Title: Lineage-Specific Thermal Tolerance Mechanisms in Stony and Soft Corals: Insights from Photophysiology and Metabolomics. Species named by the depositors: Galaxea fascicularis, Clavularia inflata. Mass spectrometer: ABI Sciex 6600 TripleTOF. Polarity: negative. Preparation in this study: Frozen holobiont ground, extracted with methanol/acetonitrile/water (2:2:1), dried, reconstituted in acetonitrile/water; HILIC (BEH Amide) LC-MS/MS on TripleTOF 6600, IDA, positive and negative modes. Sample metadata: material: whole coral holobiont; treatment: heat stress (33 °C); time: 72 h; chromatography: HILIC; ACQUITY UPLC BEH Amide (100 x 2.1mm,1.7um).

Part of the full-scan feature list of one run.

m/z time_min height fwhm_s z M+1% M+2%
112.999 0.08 2.7e6 3 - - -
79.030 0.13 5.6e6 7 - - -
91.030 0.15 9.5e6 7 - - -
124.999 0.17 1.2e6 7 - - -
106.041 0.18 9.2e6 3 - - -
106.041 0.24 9.4e6 3 - - -
79.030 0.24 6.0e6 8 - - -
82.030 0.24 3.2e6 7 1 6 -
124.999 0.24 1.3e6 11 - - -
122.000 0.25 6.4e6 11 - - -
85.008 0.25 6.9e5 9 - - -
106.041 0.30 9.6e6 3 - - -
128.968 0.30 8.8e6 25 - - -
79.030 0.31 6.0e6 15 - - -
87.020 0.32 4.6e6 19 - - -
395.407 0.33 9.2e6 2 - - -
397.403 0.33 9.0e6 2 1 38 -
417.886 0.33 8.0e6 3 - - -
350.904 0.33 7.6e6 2 - - -
398.920 0.33 7.5e6 3 - - -
339.483 0.33 6.5e6 3 - - -
440.059 0.33 6.5e6 4 - - -
114.926 0.33 6.3e6 3 - - -
377.915 0.33 6.1e6 2 - - -
402.005 0.33 5.0e6 2 - - -
376.917 0.33 4.8e6 3 - - -
340.978 0.33 4.5e6 2 - - -
852.772 0.33 4.1e6 3 - - -
378.913 0.33 3.7e6 3 - - -
582.887 0.33 3.6e6 2 - - -
442.056 0.33 3.5e6 3 - - -
331.015 0.33 3.4e6 5 - - -
299.051 0.33 2.9e6 2 - - -
421.890 0.33 2.7e6 3 - - -
597.017 0.33 2.5e6 3 - - -
744.843 0.33 2.4e6 3 - - -
116.923 0.33 1.9e6 3 - - -
332.681 0.33 1.7e6 3 - - -
485.190 0.34 9.4e6 3 1 26 74
720.087 0.34 9.2e6 3 - - -
310.101 0.34 8.4e6 3 - - -
722.085 0.34 8.3e6 3 1 47 -
333.061 0.34 8.2e6 2 - - -
297.084 0.34 7.1e6 3 - - -
723.582 0.34 6.5e6 3 - - -
311.100 0.34 6.4e6 3 - - -
332.347 0.34 6.3e6 3 - - -
717.588 0.34 6.2e6 3 - - -
441.057 0.34 5.9e6 3 2 34 -
339.088 0.34 5.0e6 3 - - -
332.062 0.34 4.8e6 3 - - -
719.089 0.34 4.4e6 3 - - -
331.681 0.34 3.8e6 3 - - -
334.059 0.34 3.7e6 3 - - -
531.185 0.34 3.7e6 3 - - -
681.629 0.34 3.5e6 3 1 71 -
439.060 0.34 3.4e6 3 2 45 -
640.178 0.34 3.3e6 3 - - -
86.000 0.34 3.3e6 4 - - -
638.678 0.34 3.2e6 3 - - -
380.929 0.34 3.2e6 3 - - -
300.049 0.34 3.1e6 3 - - -
333.013 0.34 3.0e6 3 - - -
587.129 0.34 3.0e6 3 - - -
680.631 0.34 2.9e6 3 - - -
345.973 0.34 2.6e6 3 - - -
589.126 0.34 2.6e6 3 - - -
276.061 0.34 2.5e6 3 - - -
320.355 0.34 2.1e6 3 - - -
716.854 0.34 2.1e6 4 - - -
422.070 0.34 2.1e6 3 - - -
756.838 0.34 1.4e6 3 - - -
765.194 0.34 1.3e6 3 - - -
315.024 0.34 1.0e6 3 - - -
666.060 0.35 8.9e6 2 1 55 -
998.392 0.35 8.9e6 2 - - -
712.858 0.35 5.9e6 4 1 28 71
260.109 0.35 5.0e6 3 - - -
996.393 0.35 4.8e6 2 - - -
539.131 0.35 4.4e6 2 - - -
1004.385 0.35 4.4e6 2 - - -
288.049 0.35 4.1e6 2 - - -
287.050 0.35 3.1e6 3 - - -
503.155 0.35 2.9e6 3 - - -
248.098 0.35 2.8e6 3 - - -
319.017 0.35 2.3e6 3 - - -
674.885 0.35 1.9e6 4 - - -
302.065 0.36 8.9e6 3 - - -
301.066 0.36 8.2e6 2 - - -
441.005 0.36 7.9e6 3 - - -
100.946 0.36 6.6e6 2 - - -
270.070 0.36 6.1e6 3 - - -
710.862 0.36 6.0e6 4 - - -
276.979 0.36 4.6e6 2 - - -
439.008 0.36 4.5e6 3 - - -
285.084 0.36 3.6e6 3 - - -
443.001 0.36 3.3e6 3 - - -
633.156 0.36 2.8e6 3 - - -
407.117 0.36 2.4e6 3 - - -
708.865 0.36 2.2e6 4 - - -
676.882 0.36 2.1e6 3 - - -
678.880 0.36 1.6e6 3 - - -
469.018 0.38 6.8e6 3 - - -
472.036 0.38 5.1e6 3 - - -
284.085 0.38 4.1e6 3 - - -
271.068 0.38 3.6e6 3 - - -
280.895 0.38 3.5e6 3 - - -
248.973 0.38 3.0e6 3 - - -
266.976 0.38 1.7e6 3 - - -
266.097 0.38 1.5e6 3 - - -
277.054 0.39 9.7e6 3 - - -
473.012 0.39 4.7e6 3 - - -
321.211 0.40 7.7e6 2 - - -
471.210 0.40 7.5e6 3 - - -
121.030 0.40 5.8e6 3 - - -
306.187 0.40 4.4e6 3 - - -
573.419 0.40 3.2e6 4 - - -
391.253 0.40 2.1e6 3 - - -
489.304 0.41 9.6e6 3 - - -
505.299 0.41 9.5e6 3 - - -
561.420 0.41 8.2e6 3 1 55 -
307.065 0.41 7.5e6 3 - - -
381.232 0.41 7.3e6 3 - - -
367.195 0.41 5.4e6 3 - - -
607.333 0.41 4.5e6 4 - - -
203.012 0.41 4.4e6 3 - - -
547.404 0.41 4.0e6 7 - - -
404.260 0.41 2.0e6 4 - - -
280.913 0.42 7.7e6 3 - - -
591.301 0.42 5.8e6 3 1 39 -
184.062 0.42 4.3e6 3 - - -
258.008 0.42 4.0e6 4 - - -
222.884 0.42 4.0e6 5 - - -
589.414 0.42 4.0e6 3 - - -
521.295 0.42 3.7e6 5 - - -
276.140 0.42 3.3e6 3 - - -
353.215 0.43 8.5e6 3 - - -
593.259 0.43 8.5e6 3 - - -
246.992 0.43 7.5e6 6 - - -
226.830 0.43 6.2e6 3 - - -
166.051 0.43 5.9e6 4 - - -
328.899 0.43 5.8e6 3 - - -
507.297 0.43 5.1e6 3 - - -
509.294 0.43 4.8e6 6 - - -
193.007 0.43 4.5e6 3 - - -
263.023 0.43 4.3e6 3 - - -
318.149 0.43 4.1e6 4 - - -
291.018 0.43 3.2e6 4 - - -
79.957 0.43 2.6e6 5 - - -
123.009 0.43 2.2e6 3 - - -
275.023 0.44 8.4e6 3 - - -
274.987 0.44 5.2e6 4 - - -
479.283 0.44 4.9e6 5 - - -
288.778 0.44 4.0e6 3 - - -
215.002 0.44 3.8e6 7 - - -
275.104 0.44 3.3e6 3 - - -
152.035 0.44 2.7e6 3 - - -
523.310 0.45 8.0e6 4 1 33 -
198.840 0.45 5.6e6 5 - - -
564.228 0.45 5.5e6 3 - - -
506.222 0.45 5.4e6 3 - - -
183.012 0.45 5.3e6 3 - - -
337.185 0.45 4.8e6 3 - - -
234.077 0.45 3.8e6 3 - - -
373.140 0.45 3.5e6 3 - - -
247.028 0.45 3.0e6 3 - - -
177.067 0.45 2.8e6 3 - - -
413.135 0.45 2.7e6 5 - - -
509.331 0.46 8.7e6 3 1 33 -
220.062 0.46 7.3e6 3 - - -
495.315 0.46 6.2e6 3 - - -
233.057 0.46 5.8e6 3 - - -
277.111 0.46 5.8e6 2 - - -
278.848 0.46 5.6e6 3 - - -
424.180 0.46 5.0e6 3 - - -
608.217 0.46 4.0e6 2 - - -
374.887 0.46 3.5e6 3 - - -
91.055 0.46 3.2e6 6 - - -
303.099 0.46 2.8e6 6 - - -
279.116 0.46 2.1e6 6 - - -
93.029 0.46 2.1e6 4 - - -
264.918 0.46 2.0e6 2 - - -
245.012 0.46 1.4e6 4 - - -
276.088 0.47 8.8e6 3 - - -
610.451 0.47 6.2e6 3 - - -
210.041 0.47 4.9e6 5 - - -
624.466 0.47 4.5e6 2 - - -
309.153 0.47 3.3e6 3 - - -
283.110 0.47 3.3e6 3 - - -
410.164 0.47 3.0e6 3 - - -
525.327 0.47 1.9e6 3 - - -
212.006 0.47 1.9e6 3 - - -
226.036 0.47 1.5e6 3 - - -
209.075 0.47 1.5e6 3 - - -
653.302 0.49 8.2e6 3 - - -
221.085 0.49 4.9e6 3 - - -
511.347 0.49 3.9e6 3 - - -
383.190 0.49 3.8e6 5 - - -
162.056 0.49 3.6e6 4 - - -
134.025 0.49 3.1e6 4 - - -
198.006 0.49 3.1e6 11 - - -
428.175 0.49 2.4e6 6 - - -
298.921 0.49 2.4e6 3 - - -
626.482 0.49 1.8e6 3 - - -
90.035 0.49 1.4e6 4 - - -
201.070 0.50 8.5e6 3 - - -
614.446 0.50 4.5e6 3 - - -
202.062 0.50 3.6e6 3 - - -
389.270 0.50 2.5e6 5 - - -
345.977 0.50 2.4e6 3 - - -
301.131 0.50 2.4e6 3 - - -
495.279 0.50 2.1e6 8 - - -
110.000 0.50 1.6e6 3 - - -
88.004 0.50 1.1e6 3 - - -
648.452 0.51 7.3e6 3 - - -
480.901 0.51 4.2e6 7 - - -
136.040 0.51 3.6e6 3 - - -
481.900 0.51 3.4e6 6 2 46 -
293.114 0.51 2.8e6 3 - - -
522.217 0.51 2.7e6 3 - - -
122.036 0.51 2.6e6 9 - - -
105.046 0.51 2.4e6 5 - - -
115.030 0.51 2.2e6 3 - - -
113.036 0.51 1.3e6 4 - - -
317.143 0.52 8.3e6 3 - - -
275.202 0.52 7.2e6 4 - - -
279.233 0.52 6.0e6 4 - - -
442.191 0.52 5.9e6 3 - - -
96.009 0.52 4.3e6 5 - - -
191.046 0.52 4.2e6 3 - - -
223.073 0.52 4.2e6 5 - - -
299.177 0.52 4.0e6 3 - - -
82.961 0.52 3.9e6 3 - - -
120.057 0.52 2.2e6 5 - - -
120.020 0.52 2.1e6 5 - - -
796.600 0.53 9.7e6 3 - - -
283.182 0.53 9.4e6 3 - - -
150.056 0.53 7.5e6 5 - - -
112.999 0.53 7.0e6 5 - - -
216.078 0.53 5.5e6 3 - - -
157.052 0.53 3.9e6 6 - - -
419.353 0.53 3.9e6 3 - - -
82.030 0.53 3.8e6 17 - - -
141.017 0.53 3.2e6 2 - - -
295.192 0.53 3.2e6 3 - - -
1065.564 0.53 3.1e6 2 - - -
272.120 0.53 2.7e6 3 - - -
100.004 0.53 2.4e6 5 - - -
143.036 0.53 2.4e6 9 - - -
93.021 0.53 2.3e6 10 - - -
118.041 0.53 2.2e6 5 - - -
158.047 0.53 2.2e6 11 - - -
134.036 0.53 2.2e6 5 - - -
78.919 0.54 8.5e6 3 - - -
302.176 0.54 8.3e6 3 - - -
156.067 0.54 7.9e6 3 - - -
831.542 0.54 7.7e6 3 1 55 -
188.963 0.54 6.9e6 3 - - -
426.228 0.54 6.5e6 3 - - -
630.478 0.54 5.7e6 2 - - -
274.145 0.54 5.0e6 3 - - -
531.069 0.54 4.9e6 5 - - -
96.960 0.54 4.7e6 3 - - -
1034.550 0.54 4.4e6 3 - - -
159.971 0.54 4.3e6 3 - - -
811.588 0.54 4.3e6 3 - - -
124.040 0.54 4.0e6 5 - - -
504.895 0.54 3.9e6 9 1 45 -
195.103 0.54 2.8e6 3 - - -
286.655 0.54 2.6e6 3 - - -
695.453 0.54 2.4e6 5 - - -
463.378 0.54 2.1e6 4 - - -
114.934 0.54 2.0e6 10 - - -
499.343 0.55 9.6e6 3 - - -
609.380 0.55 9.6e6 3 - - -
669.402 0.55 9.3e6 2 - - -
212.057 0.55 8.9e6 2 - - -
593.433 0.55 8.3e6 4 - - -
303.197 0.55 8.1e6 3 - - -
763.469 0.55 7.4e6 3 - - -
761.453 0.55 7.1e6 3 - - -
269.191 0.55 6.6e6 3 - - -
594.388 0.55 5.7e6 2 - - -
451.343 0.55 5.7e6 2 - - -
166.015 0.55 5.6e6 4 - - -
812.595 0.55 5.5e6 4 1 67 -
177.067 0.55 4.6e6 3 - - -
683.428 0.55 4.2e6 3 - - -
99.009 0.55 3.5e6 4 - - -
355.228 0.55 3.2e6 3 - - -
829.598 0.55 2.5e6 3 - - -
651.396 0.55 2.3e6 5 - - -
275.167 0.55 2.2e6 4 - - -
127.015 0.55 2.0e6 4 - - -
416.208 0.56 8.3e6 3 - - -
631.359 0.56 7.5e6 3 - - -
369.170 0.56 7.0e6 2 - - -
591.370 0.56 5.7e6 3 - - -
251.104 0.56 5.2e6 3 - - -
502.245 0.56 4.1e6 3 - - -
307.191 0.56 2.2e6 5 - - -
661.339 0.57 9.5e6 3 1 51 -
196.062 0.57 6.1e6 2 - - -
294.133 0.57 6.1e6 2 - - -
462.372 0.57 5.5e6 5 - - -
207.012 0.57 4.9e6 3 - - -
832.491 0.57 4.6e6 4 - - -
182.046 0.57 3.8e6 3 - - -
179.108 0.57 3.8e6 3 - - -
431.208 0.57 3.3e6 4 - - -
168.031 0.57 2.9e6 6 - - -
562.222 0.57 2.7e6 3 - - -
611.394 0.57 2.2e6 4 - - -
473.328 0.57 1.8e6 6 - - -
625.375 0.57 1.8e6 3 - - -
627.391 0.57 1.8e6 3 - - -
652.462 0.59 8.5e6 2 - - -
397.169 0.59 6.8e6 3 - - -
571.329 0.59 6.7e6 3 - - -
600.432 0.59 6.5e6 4 - - -
576.431 0.59 5.5e6 3 - - -
412.180 0.59 4.6e6 3 - - -
507.331 0.59 4.0e6 3 - - -
130.944 0.59 3.0e6 4 - - -
586.416 0.59 2.8e6 4 - - -
165.067 0.59 2.8e6 5 - - -
222.041 0.59 1.6e6 3 - - -
574.415 0.60 9.5e6 3 - - -
475.344 0.60 7.8e6 4 1 43 -
616.462 0.60 7.3e6 4 - - -
493.354 0.60 5.3e6 13 - - -
570.330 0.60 4.8e6 3 - - -
112.972 0.60 3.9e6 3 - - -
612.431 0.60 3.6e6 5 - - -
319.166 0.61 8.4e6 2 - - -
780.519 0.61 7.0e6 3 - - -
301.181 0.61 6.4e6 3 - - -
287.165 0.61 6.3e6 3 - - -
477.214 0.61 6.2e6 3 - - -
430.224 0.61 5.7e6 3 - - -
203.083 0.61 5.5e6 5 - - -
209.057 0.62 7.4e6 3 - - -
377.197 0.62 5.3e6 7 - - -
385.164 0.62 3.7e6 3 - - -
236.990 0.63 8.7e6 5 - - -
414.228 0.63 7.0e6 4 - - -
121.029 0.63 4.3e6 5 - - -
165.990 0.64 4.3e6 5 - - -
463.225 0.65 8.3e6 3 - - -
78.959 0.65 8.1e6 4 - - -
392.146 0.65 7.5e6 5 - - -
407.208 0.65 5.8e6 9 - - -
439.179 0.65 5.7e6 3 - - -
445.273 0.65 3.5e6 3 - - -
553.269 0.65 3.5e6 4 - - -
259.243 0.66 8.9e6 8 - - -
257.228 0.66 7.7e6 3 - - -
277.208 0.66 5.5e6 3 - - -
167.108 0.66 5.1e6 4 - - -
175.149 0.66 5.0e6 3 - - -
477.172 0.66 4.1e6 3 - - -
305.249 0.66 3.8e6 11 - - -
295.228 0.66 3.7e6 4 - - -
364.258 0.66 3.5e6 3 - - -
311.296 0.66 2.4e6 9 - - -
441.322 0.67 8.5e6 5 1 36 -
709.433 0.67 8.4e6 5 - - -
813.484 0.67 7.5e6 5 - - -
363.254 0.67 7.0e6 11 - - -
241.217 0.67 6.7e6 3 - - -
291.197 0.67 6.1e6 12 - - -
761.452 0.67 5.8e6 8 - - -
819.529 0.67 5.7e6 3 - - -
279.224 0.67 5.4e6 3 - - -
84.830 0.67 4.8e6 3 - - -
295.191 0.67 4.3e6 10 - - -
325.202 0.67 4.2e6 5 - - -
409.296 0.67 3.5e6 8 - - -
373.202 0.68 4.3e6 3 - - -
772.517 0.68 3.4e6 10 - - -
79.030 0.70 8.6e6 14 - - -
477.359 0.70 7.1e6 10 - - -
135.020 0.70 5.9e6 16 - - -
87.020 0.70 5.1e6 14 - - -
196.062 0.70 1.4e6 14 - - -
588.411 0.71 7.3e6 5 - - -
786.529 0.71 7.0e6 4 1 47 51
509.348 0.71 5.6e6 5 - - -
197.914 0.71 3.7e6 3 - - -
1142.824 0.71 3.5e6 3 - - -
333.270 0.71 2.0e6 3 - - -
109.004 0.72 5.8e6 3 - - -
110.036 0.72 4.3e6 13 - - -
317.249 0.72 2.9e6 3 - - -
75.009 0.72 1.9e6 13 - - -
106.005 0.73 4.0e6 4 - - -
595.422 0.73 4.0e6 5 1 58 -
545.325 0.73 2.5e6 4 - - -
216.981 0.73 2.0e6 9 - - -
136.015 0.73 2.0e6 26 - - -
